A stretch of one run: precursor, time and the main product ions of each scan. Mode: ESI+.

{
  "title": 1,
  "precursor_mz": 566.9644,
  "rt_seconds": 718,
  "peakList": {"226.9519": 100, "362.9257": 85, "430.9115": 56, "158.9637": 28, "294.9387": 24, "564.6147": 21, "363.9283": 18, "565.3504": 16, "158.0211": 12, "432.9270": 12, "265.9559": 10, "282.3173": 10, "563.4055": 10, "466.5525": 9}
}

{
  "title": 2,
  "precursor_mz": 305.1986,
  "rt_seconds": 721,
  "peakList": {"303.1396": 100, "267.1811": 32, "261.0113": 31, "62.0503": 26, "259.1373": 26, "238.0005": 25, "301.8394": 22, "212.2398": 21, "302.1333": 21, "303.1086": 19}
}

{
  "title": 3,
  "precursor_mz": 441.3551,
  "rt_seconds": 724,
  "peakList": {"371.1613": 100, "218.9245": 60, "211.1283": 59, "226.9500": 57, "438.5096": 53, "171.0619": 49, "439.2504": 47, "377.2711": 46, "275.1071": 44, "245.0980": 41, "375.2601": 40, "438.2368": 38, "372.1635": 37}
}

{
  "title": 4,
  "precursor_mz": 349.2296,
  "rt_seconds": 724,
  "peakList": {"302.2478": 100, "129.9880": 91, "160.1346": 89, "347.1781": 82, "265.9631": 78, "305.2441": 70}
}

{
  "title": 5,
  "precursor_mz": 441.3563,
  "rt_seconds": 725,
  "peakList": {"439.3237": 100, "371.1642": 99, "439.5014": 96, "439.1886": 77, "301.1415": 74, "237.9883": 71, "441.3571": 71, "122.0963": 64, "188.9895": 64, "295.2828": 64, "344.1660": 64, "303.9901": 62, "423.2437": 62, "372.1671": 61}
}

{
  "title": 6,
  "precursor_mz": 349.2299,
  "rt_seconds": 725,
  "peakList": {"347.1678": 100, "346.3177": 74, "280.1165": 63, "293.1735": 63, "166.0757": 61, "192.9713": 61, "346.8327": 59, "212.9797": 57, "215.9812": 57, "307.1345": 53, "235.9055": 50, "347.1289": 41}
}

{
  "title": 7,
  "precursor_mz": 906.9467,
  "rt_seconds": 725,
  "peakList": {"226.9508": 100, "634.8726": 38, "904.5560": 36, "702.8687": 34, "430.9135": 32, "362.9250": 25, "903.5656": 24, "566.8776": 20, "227.9510": 17, "606.2891": 17, "498.9021": 13, "521.2555": 13, "904.7492": 13, "480.1031": 12}
}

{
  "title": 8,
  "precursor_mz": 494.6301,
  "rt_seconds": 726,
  "peakList": {"226.9518": 100, "455.3128": 41, "362.9244": 22, "455.1209": 19, "430.9138": 19, "425.1253": 16, "491.3105": 16, "124.0873": 14, "294.9336": 13, "427.2829": 12, "270.3132": 12, "437.2466": 11, "473.2812": 11, "156.1353": 11}
}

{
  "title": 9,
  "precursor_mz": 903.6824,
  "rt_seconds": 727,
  "peakList": {"226.9503": 100, "430.9100": 30, "498.8963": 28, "634.8712": 23, "362.9246": 17, "520.2412": 16, "566.8947": 14, "227.9576": 13, "482.5295": 13, "158.9647": 12, "484.5288": 11, "135.0060": 10, "283.2651": 10, "203.0671": 10}
}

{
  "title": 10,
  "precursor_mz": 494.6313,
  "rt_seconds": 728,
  "peakList": {"226.9511": 100, "294.9401": 35, "455.3119": 22, "410.1552": 18, "491.2743": 17, "270.3110": 16, "491.5287": 16, "430.9155": 16, "455.1319": 14, "362.9284": 13, "271.9827": 12, "456.1148": 11, "200.0976": 10, "464.2764": 10}
}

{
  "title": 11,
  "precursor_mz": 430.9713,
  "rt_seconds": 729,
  "peakList": {"226.9515": 100, "429.3165": 25, "362.9274": 19, "158.9626": 14, "227.9554": 11, "311.2900": 11, "187.0630": 9, "226.8346": 8, "249.0761": 8, "227.0804": 7, "218.1445": 7, "316.9477": 7, "90.9778": 7, "429.2379": 7}
}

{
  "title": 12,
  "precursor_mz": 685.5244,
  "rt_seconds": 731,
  "peakList": {"683.4348": 100, "362.9383": 14, "682.6209": 11, "226.9520": 9, "683.8474": 9, "682.9763": 8, "285.2691": 8, "327.0568": 8, "430.9183": 8, "151.1468": 8, "401.9314": 8, "646.4425": 8, "156.9528": 7, "482.2864": 7}
}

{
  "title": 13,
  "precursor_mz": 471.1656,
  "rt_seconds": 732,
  "peakList": {"265.9612": 100, "469.3751": 58, "337.1343": 52, "226.9497": 51, "469.2894": 45, "172.1163": 43, "253.0431": 24, "301.2180": 24, "242.2933": 23, "202.9885": 21, "165.0493": 21, "197.9664": 21, "402.9556": 21, "429.3098": 21}
}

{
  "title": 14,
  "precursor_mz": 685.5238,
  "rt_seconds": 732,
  "peakList": {"683.4322": 100, "226.9508": 25, "136.1114": 25, "158.9646": 23, "685.5262": 13, "495.2614": 13, "171.1401": 10, "265.9763": 10, "302.9784": 10, "339.3110": 10, "515.7845": 10, "481.8800": 9, "643.4912": 9, "209.0346": 9}
}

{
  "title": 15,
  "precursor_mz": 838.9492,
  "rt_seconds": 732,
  "peakList": {"226.9510": 100, "158.9641": 36, "566.8931": 30, "430.9124": 28, "634.8755": 26, "702.8649": 15, "362.9273": 14, "294.9381": 14, "703.8669": 14, "498.9012": 11, "470.7756": 10, "770.8512": 10, "635.8818": 10, "175.9581": 9}
}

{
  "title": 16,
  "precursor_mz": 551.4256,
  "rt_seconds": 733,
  "peakList": {"254.2866": 100, "481.2588": 96, "549.3477": 80, "464.5124": 67, "282.3083": 62, "298.3496": 54, "243.2854": 45, "226.9567": 41, "417.2482": 41, "263.1443": 38, "549.8286": 38, "268.3014": 36, "549.5518": 35, "209.0375": 34}
}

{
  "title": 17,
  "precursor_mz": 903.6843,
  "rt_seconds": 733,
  "peakList": {"226.9509": 100, "362.9280": 22, "702.8768": 19, "430.9094": 18, "437.1900": 18, "158.9633": 16, "901.5769": 14, "227.9544": 13, "482.5179": 12, "838.8307": 11, "634.8782": 11, "283.2608": 11, "411.0081": 11, "661.2910": 10}
}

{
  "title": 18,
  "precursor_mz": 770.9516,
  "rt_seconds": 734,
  "peakList": {"226.9506": 100, "566.8866": 56, "498.9018": 56, "362.9253": 38, "430.9168": 33, "158.9635": 32, "227.9555": 17, "634.8743": 14, "441.7737": 11, "108.0821": 10, "635.8907": 10, "429.2787": 9, "500.9160": 9, "299.0388": 9}
}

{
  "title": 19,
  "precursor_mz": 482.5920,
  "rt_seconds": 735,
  "peakList": {"441.2968": 100, "442.2996": 47, "226.9501": 33, "226.2498": 29, "254.2845": 25, "465.5348": 24, "480.5163": 22, "232.1277": 19, "311.0032": 18, "184.1083": 18, "480.3416": 17, "474.3082": 16, "260.8633": 16, "282.9497": 16}
}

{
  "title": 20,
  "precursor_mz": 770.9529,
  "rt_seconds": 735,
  "peakList": {"226.9509": 100, "430.9138": 49, "566.8895": 46, "158.9621": 21, "634.8704": 19, "362.9255": 18, "498.8982": 14, "294.9350": 13, "431.9068": 11, "437.1931": 9, "399.2325": 9, "107.9662": 9, "265.9576": 8, "522.6160": 8}
}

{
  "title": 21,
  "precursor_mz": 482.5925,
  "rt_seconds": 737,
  "peakList": {"441.2949": 100, "442.2967": 60, "480.5182": 45, "286.3046": 38, "158.9581": 28, "259.2910": 26, "282.3156": 26, "344.8787": 26, "479.2617": 26, "410.1444": 25, "261.1399": 24, "172.9956": 24, "254.2789": 23, "439.1440": 23}
}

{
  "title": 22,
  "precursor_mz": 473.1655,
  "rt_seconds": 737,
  "peakList": {"471.1022": 100, "172.1160": 38, "471.3272": 16, "128.1409": 15, "174.1175": 10, "469.7477": 10, "427.2813": 10, "288.0390": 9, "134.0183": 9, "173.1448": 9, "306.9008": 9, "209.9471": 9, "471.4009": 9, "242.9312": 8}
}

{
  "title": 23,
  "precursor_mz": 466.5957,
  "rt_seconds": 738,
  "peakList": {"463.2770": 100, "265.9589": 85, "463.7733": 80, "158.9625": 48, "226.9536": 43, "464.3006": 40, "437.2721": 33, "198.9570": 32, "276.1638": 30, "396.1770": 30, "464.2563": 30, "463.3477": 29, "242.2871": 28, "311.0313": 28}
}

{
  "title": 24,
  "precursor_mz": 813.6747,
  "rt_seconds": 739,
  "peakList": {"535.2685": 100, "536.2713": 25, "534.2636": 22, "226.9524": 14, "150.1277": 12, "537.2734": 10, "813.6847": 5, "538.2786": 5, "447.2220": 5, "151.1325": 5, "811.4512": 4, "243.9384": 3, "542.9346": 3, "811.5444": 3}
}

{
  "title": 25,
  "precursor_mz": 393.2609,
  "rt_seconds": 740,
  "peakList": {"189.0852": 100, "175.9631": 65, "158.9647": 61, "390.3459": 47, "150.1244": 46, "391.2073": 45, "197.9760": 44, "391.2241": 44, "149.0378": 41, "390.2570": 40, "190.9669": 39, "226.9517": 39, "305.1951": 39, "391.2873": 37}
}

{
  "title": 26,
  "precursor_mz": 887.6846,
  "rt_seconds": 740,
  "peakList": {"469.3328": 100, "226.9504": 99, "827.5630": 85, "243.9402": 83, "815.4959": 74, "583.8655": 73, "566.8857": 68, "395.1007": 66, "533.2542": 62, "810.7768": 62, "466.5348": 60, "289.9118": 59, "419.1396": 59, "885.5526": 59}
}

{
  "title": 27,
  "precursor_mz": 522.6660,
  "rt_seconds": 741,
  "peakList": {"270.3167": 100, "226.9522": 72, "216.9218": 56, "455.3068": 55, "464.5197": 39, "485.8137": 38, "519.8513": 35, "520.8162": 34, "289.1396": 33, "488.2596": 32, "401.9407": 30, "133.0846": 29, "492.5560": 29, "451.1322": 29}
}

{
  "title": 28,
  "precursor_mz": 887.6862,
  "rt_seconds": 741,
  "peakList": {"226.9517": 100, "828.5475": 57, "158.9581": 43, "575.2673": 40, "827.5560": 38, "719.8503": 35, "607.3099": 33, "887.6835": 33, "376.3473": 31, "467.5363": 31, "816.5278": 31, "362.9218": 30, "885.6615": 29, "301.7251": 28}
}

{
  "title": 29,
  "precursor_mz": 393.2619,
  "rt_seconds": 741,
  "peakList": {"226.9535": 100, "158.9631": 63, "329.2347": 55, "107.9641": 52, "178.0968": 49, "322.9700": 48, "391.3795": 48, "237.9113": 47, "325.1299": 46, "309.1392": 41, "391.3007": 38, "391.2626": 37}
}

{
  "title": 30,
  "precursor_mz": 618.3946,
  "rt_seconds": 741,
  "peakList": {"333.0659": 100, "521.2208": 94, "577.2863": 89, "315.0584": 54, "335.0648": 44, "523.2222": 44, "317.0531": 43, "578.2885": 32, "579.2836": 30, "316.0585": 27, "522.2246": 25, "524.2235": 18, "562.2288": 16, "430.9059": 16}
}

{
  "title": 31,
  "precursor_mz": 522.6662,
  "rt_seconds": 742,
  "peakList": {"270.3118": 100, "520.5862": 70, "455.3080": 41, "317.9014": 40, "520.3167": 40, "226.9426": 38, "449.2704": 32, "330.8598": 27, "253.2546": 25, "465.5192": 23, "519.8254": 23, "519.5526": 23, "478.5188": 22, "487.2665": 22}
}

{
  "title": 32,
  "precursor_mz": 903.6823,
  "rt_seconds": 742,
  "peakList": {"661.3009": 100, "575.2656": 76, "662.3028": 68, "576.2658": 34, "515.2438": 27, "226.9526": 26, "593.2693": 26, "362.9243": 15, "516.2384": 14, "547.2704": 12, "459.2151": 12, "660.2973": 11, "871.5302": 10, "770.8535": 10}
}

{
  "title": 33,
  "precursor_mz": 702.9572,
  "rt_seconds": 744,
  "peakList": {"226.9505": 100, "430.9129": 76, "158.9634": 53, "362.9290": 35, "498.9000": 20, "566.8906": 17, "431.9119": 11, "699.4939": 11, "701.3939": 10, "243.0958": 10, "294.9380": 10, "499.9398": 9, "537.9112": 9, "227.9571": 9}
}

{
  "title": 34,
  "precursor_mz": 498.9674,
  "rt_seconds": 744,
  "peakList": {"226.9508": 100, "158.9630": 34, "362.9247": 26, "227.9567": 16, "495.5663": 11, "496.5393": 10, "496.3286": 9, "430.9186": 8, "431.9173": 8, "496.2345": 7, "431.1733": 6, "230.9260": 5, "254.2755": 5, "307.2287": 5}
}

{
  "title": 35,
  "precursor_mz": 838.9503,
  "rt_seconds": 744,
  "peakList": {"226.9514": 100, "430.9098": 34, "702.8666": 29, "566.8859": 20, "634.8740": 18, "498.8943": 18, "771.5025": 18, "158.9662": 16, "770.8471": 14, "362.9203": 13, "703.8817": 10, "427.2816": 8, "542.8328": 8, "676.5851": 8}
}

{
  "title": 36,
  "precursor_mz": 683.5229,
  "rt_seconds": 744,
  "peakList": {"613.3461": 100, "158.9639": 72, "80.8797": 71, "362.9212": 66, "226.9545": 59, "325.3313": 57, "301.1865": 56, "270.9806": 54, "285.0100": 53, "172.0391": 52, "447.8949": 52, "136.1125": 51, "232.9898": 51, "297.2725": 51}
}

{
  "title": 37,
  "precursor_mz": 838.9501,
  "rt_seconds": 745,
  "peakList": {"226.9508": 100, "702.8543": 31, "566.8876": 23, "634.8668": 18, "430.9149": 18, "227.9548": 10, "362.9286": 9, "158.9680": 9, "336.9210": 7, "498.9015": 7, "836.5580": 6, "339.2956": 6, "557.2444": 6, "404.9183": 5}
}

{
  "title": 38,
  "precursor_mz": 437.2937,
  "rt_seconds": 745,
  "peakList": {"371.1642": 100, "435.2649": 91, "300.9617": 76, "255.1550": 68, "435.2083": 63, "90.9797": 62, "357.1959": 62, "369.1978": 62, "107.9662": 61, "265.9608": 57, "321.8607": 57, "356.2789": 56, "434.2358": 54, "419.2412": 53}
}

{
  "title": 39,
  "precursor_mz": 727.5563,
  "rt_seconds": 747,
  "peakList": {"685.4334": 100, "226.9495": 92, "686.4555": 52, "687.4449": 47, "615.0938": 43, "688.4527": 42, "715.1385": 36, "524.8411": 36, "591.1257": 36, "478.7868": 34, "366.1186": 33, "437.2887": 33, "181.9493": 32, "515.8871": 32}
}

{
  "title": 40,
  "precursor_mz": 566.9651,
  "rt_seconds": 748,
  "peakList": {"226.9514": 100, "362.9267": 73, "158.9643": 45, "430.9169": 45, "294.9380": 28, "431.9226": 13, "564.6047": 11, "363.9360": 10, "432.9150": 9, "565.3736": 9, "168.1799": 8, "254.2830": 7, "343.1294": 7, "466.5188": 7}
}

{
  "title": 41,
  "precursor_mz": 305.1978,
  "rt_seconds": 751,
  "peakList": {"303.1015": 100, "303.2336": 55, "160.0687": 52, "174.1409": 52, "303.1841": 51, "238.9496": 48, "303.1401": 45, "253.8183": 42}
}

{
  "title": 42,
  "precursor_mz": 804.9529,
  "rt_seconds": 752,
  "peakList": {"226.9509": 100, "430.9134": 47, "362.9283": 28, "158.9639": 15, "336.9315": 13, "566.8952": 12, "703.8854": 11, "770.8542": 11, "227.0082": 11, "242.9285": 11, "383.2260": 11, "204.8147": 10, "417.3319": 10, "458.3324": 10}
}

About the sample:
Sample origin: Cyanobacteria
Mass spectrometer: maXis
Preparation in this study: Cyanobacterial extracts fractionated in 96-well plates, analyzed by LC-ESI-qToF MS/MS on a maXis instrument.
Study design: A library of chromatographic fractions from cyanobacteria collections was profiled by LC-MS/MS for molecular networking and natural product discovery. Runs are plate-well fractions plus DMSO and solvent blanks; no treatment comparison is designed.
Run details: method: LC-ESI-qToF MS/MS, maXis
Title: Cyanobacteria
